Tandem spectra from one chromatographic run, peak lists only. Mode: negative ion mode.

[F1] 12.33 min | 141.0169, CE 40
59.0137 100

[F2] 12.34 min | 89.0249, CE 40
56.1166 2
71.0138 3
73.2832 2
81.4983 2
82.5980 3
89.0249 100

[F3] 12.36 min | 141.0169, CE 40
57.0955 2
57.3396 2
59.0137 96
60.0171 100
60.1769 2
78.6953 2
91.8365 2
94.8416 2

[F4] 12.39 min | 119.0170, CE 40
70.0299 100
77.9695 16
88.0410 25
91.0591 32

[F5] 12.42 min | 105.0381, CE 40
58.0288 4
61.0204 49
76.0397 100
105.0380 40

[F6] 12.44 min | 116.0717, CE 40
61.2766 1
70.6693 1
72.9368 1
78.1371 1
116.0717 100

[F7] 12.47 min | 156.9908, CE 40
59.0137 100

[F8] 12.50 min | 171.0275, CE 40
89.0249 100

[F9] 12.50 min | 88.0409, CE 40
52.5407 2
57.9460 1
81.4678 1
88.0409 100

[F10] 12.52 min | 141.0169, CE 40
59.0137 100

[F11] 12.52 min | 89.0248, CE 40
72.0238 3
89.0249 100

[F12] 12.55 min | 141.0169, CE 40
59.0137 95
60.0171 100
63.3764 1
69.3293 1
71.5768 1
76.6384 2

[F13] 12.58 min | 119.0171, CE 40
51.9783 10
57.0526 14
61.9882 25
70.0299 100
76.0397 17
77.9697 32

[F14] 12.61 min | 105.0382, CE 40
58.0287 5
61.0204 45
71.9022 2
76.0397 100
105.0380 39

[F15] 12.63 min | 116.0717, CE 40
51.2913 1
52.4160 1
53.0488 1
77.5864 1
91.8374 2
116.0717 100

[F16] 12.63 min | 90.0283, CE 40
54.7318 2
63.3752 2
90.0283 100

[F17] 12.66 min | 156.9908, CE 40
59.0137 100
89.0250 2

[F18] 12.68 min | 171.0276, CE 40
89.0249 100

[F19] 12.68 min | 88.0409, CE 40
50.1212 1
54.4948 1
65.8799 1
70.4839 1
79.5121 1
86.1774 2
88.0408 100

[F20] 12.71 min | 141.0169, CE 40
59.0137 100
105.6096 1

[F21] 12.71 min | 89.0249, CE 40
51.8324 2
60.1255 2
60.4752 3
79.7602 2
81.1922 2
82.6270 2
89.0249 100

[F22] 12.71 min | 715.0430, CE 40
59.0137 25
141.0170 100
223.0199 2

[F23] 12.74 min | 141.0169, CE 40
59.0137 100
60.0171 96
74.8116 2
76.7685 1
110.9748 2
111.5683 2
117.8011 2

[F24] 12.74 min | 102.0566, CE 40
60.0171 34
61.0205 54
74.0248 60
75.0364 100
76.0396 80

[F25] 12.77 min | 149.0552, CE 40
59.0136 90
71.0138 96
89.0252 70
101.0252 100
121.8543 32

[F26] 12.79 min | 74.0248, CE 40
57.9933 2
69.9016 1
74.0248 100

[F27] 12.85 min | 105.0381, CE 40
54.9028 2
57.0334 2
58.0288 5
60.0126 3
61.0204 44
76.0397 100
105.0381 42

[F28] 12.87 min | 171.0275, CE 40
89.0249 100

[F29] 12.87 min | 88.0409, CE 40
52.2083 1
66.2900 1
67.9276 1
71.0140 2
76.6705 1
88.0408 100

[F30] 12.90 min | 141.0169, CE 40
59.0137 100

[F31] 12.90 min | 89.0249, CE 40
52.3001 2
89.0249 100

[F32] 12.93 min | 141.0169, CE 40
59.0137 100
60.0171 97
68.0137 1
86.0472 2

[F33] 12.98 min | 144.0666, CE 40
61.1480 53
73.7895 49
101.0625 100
101.0728 68
106.4612 55
123.4329 62

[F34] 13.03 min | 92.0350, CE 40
50.4251 2
61.0204 3
92.0351 100

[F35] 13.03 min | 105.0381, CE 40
58.0288 4
61.0204 44
67.9466 2
73.9762 2
76.0397 100
83.0114 2
105.0381 38

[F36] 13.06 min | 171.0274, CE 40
59.0136 1
89.0249 100

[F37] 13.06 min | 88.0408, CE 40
54.0239 1
57.4474 1
73.8748 1
88.0409 100

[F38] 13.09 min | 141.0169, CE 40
59.0137 100
121.8429 1

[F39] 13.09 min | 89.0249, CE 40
61.9029 3
77.9424 3
87.0096 4
89.0249 100

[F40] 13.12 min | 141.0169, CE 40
59.0137 100
60.0171 95
60.5296 1
66.6157 1
70.3813 1
72.4768 1
91.8371 2
106.8406 1
113.6501 1
113.7886 1

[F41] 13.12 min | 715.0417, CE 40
59.0136 25
141.0170 100
223.0201 2

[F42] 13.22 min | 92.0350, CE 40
61.0205 3
74.0242 2
90.0195 3
92.0351 100

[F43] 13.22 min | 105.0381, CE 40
58.0288 6
60.0126 4
61.0204 49
76.0397 100
82.0931 3
105.0381 37

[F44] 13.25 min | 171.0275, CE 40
89.0249 100

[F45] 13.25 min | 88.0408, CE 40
52.6128 1
53.0831 1
56.0966 1
56.7033 1
62.3475 1
67.5112 1
76.4354 1
88.0408 100

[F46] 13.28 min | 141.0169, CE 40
59.0137 100
103.9324 1

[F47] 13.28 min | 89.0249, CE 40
67.0976 2
71.0138 2
75.0975 2
80.0925 2
89.0249 100

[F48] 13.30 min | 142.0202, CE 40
59.0137 95
60.0170 100
75.1890 1
77.2415 1

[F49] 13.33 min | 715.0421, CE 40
59.0136 24
141.0170 100
223.0199 2

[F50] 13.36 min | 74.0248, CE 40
50.2376 1
52.7415 1
57.9932 3
74.0248 100

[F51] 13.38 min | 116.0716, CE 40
59.2846 1
79.4100 1
91.8366 2
99.5782 1
116.0717 100

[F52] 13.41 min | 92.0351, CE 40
61.0204 4
74.0241 3
90.0191 2
92.0351 100

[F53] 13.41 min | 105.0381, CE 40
56.0635 3
58.0288 5
60.0125 4
61.0204 45
76.0397 100
85.0421 3
99.8985 3
105.0380 43

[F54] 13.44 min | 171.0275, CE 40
89.0249 100

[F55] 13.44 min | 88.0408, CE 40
51.4980 1
51.9726 1
64.5506 1
69.1491 1
71.1032 1
73.1926 1
76.7668 1
78.5306 1
88.0409 100

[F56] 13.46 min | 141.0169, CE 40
59.0137 100

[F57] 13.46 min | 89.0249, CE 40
71.0137 2
89.0248 100

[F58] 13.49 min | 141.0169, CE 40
59.0137 100
60.0170 95
114.8505 1

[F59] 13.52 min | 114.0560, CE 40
68.0505 2
114.0560 100

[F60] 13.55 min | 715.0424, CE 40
59.0136 26
141.0170 100
223.0202 3

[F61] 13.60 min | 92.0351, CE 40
50.0840 1
61.0205 4
71.1503 2
73.2425 2
79.1628 2
92.0351 100

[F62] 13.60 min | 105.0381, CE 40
58.0289 3
60.0126 4
61.0204 43
76.0397 100
105.0381 37

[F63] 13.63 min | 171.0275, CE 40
89.0249 100

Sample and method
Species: Mus musculus
Mass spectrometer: Thermo Q Exactive Orbitrap
Study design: Mouse embryonic stem cell derived eye organoids were analysed by LC-MS/MS without isotopic labeling to document the natural abundance of isotopic carbons in metabolites. Three biologically independent samples were collected with no treatment.
Material: embryonic stem cell derived eye organoids
Extract: 80% methanol
Genotype: wild type
Strain: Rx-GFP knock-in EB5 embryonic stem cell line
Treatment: none (no isotopic labeling)
Dataset: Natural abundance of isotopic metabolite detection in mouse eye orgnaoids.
